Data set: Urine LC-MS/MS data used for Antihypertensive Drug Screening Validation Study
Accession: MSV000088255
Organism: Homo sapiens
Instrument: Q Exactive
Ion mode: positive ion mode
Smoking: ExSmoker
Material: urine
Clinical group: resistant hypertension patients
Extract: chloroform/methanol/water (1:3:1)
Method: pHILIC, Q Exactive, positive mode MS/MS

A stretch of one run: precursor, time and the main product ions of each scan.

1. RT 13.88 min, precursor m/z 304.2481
0-10%: 53.002, 83.085
10-50%: 55.054, 199.168
50-100%: 69.070, 111.116

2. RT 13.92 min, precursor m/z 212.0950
0-10%: 53.002, 59.050, 88.076, 90.091, 141.021, 168.068
10-50%: 58.065, 72.081, 123.011
50-100%: 212.096

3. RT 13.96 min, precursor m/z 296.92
0-10%: 118.035, 137.029, 158.066, 168.051, 189.024, 194.029, 207.035, 210.025, 212.040, 228.035, 234.919, 256.030, 274.044
10-50%: 100.024, 117.040, 119.019, 135.050, 140.056, 145.034, 161.031, 184.047
50-100%: 128.953

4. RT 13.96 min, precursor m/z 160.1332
0-10%: 56.065, 60.081, 121.840, 141.884
10-50%: 83.049, 102.091, 160.133
50-100%: 72.081, 101.060

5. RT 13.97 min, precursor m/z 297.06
0-10%: 58.998, 77.008, 163.046
10-50%: 100.024, 118.035, 119.019, 137.031, 140.056, 143.020, 145.036, 158.066, 161.031, 168.051, 189.024, 210.025, 212.040, 230.051, 234.919
50-100%: 117.040, 128.954, 135.050, 184.047

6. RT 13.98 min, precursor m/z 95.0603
0-10%: 74.922
10-50%: 54.034, 68.050
50-100%: 53.998, 95.060

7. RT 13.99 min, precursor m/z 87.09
0-10%: 58.065
10-50%: 53.039, 87.092
50-100%: 70.065

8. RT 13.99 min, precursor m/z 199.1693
0-10%: 53.002, 74.096, 83.085
10-50%: 55.055
50-100%: 69.070, 111.116

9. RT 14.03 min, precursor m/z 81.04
10-50%: 53.998
50-100%: 54.034

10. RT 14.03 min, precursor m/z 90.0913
0-10%: 57.058, 73.084
10-50%: 70.065, 90.091
50-100%: 72.081

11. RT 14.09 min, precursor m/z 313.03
0-10%: 52.049, 84.959, 87.903, 123.961, 133.017, 141.040, 141.960, 162.993, 222.149
10-50%: 71.952, 98.984, 134.996, 143.002, 179.023, 205.002, 223.012, 267.002
50-100%: 56.965, 161.012

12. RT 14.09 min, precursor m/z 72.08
0-10%: 53.039, 56.050
10-50%: 55.055, 57.057
50-100%: 72.081
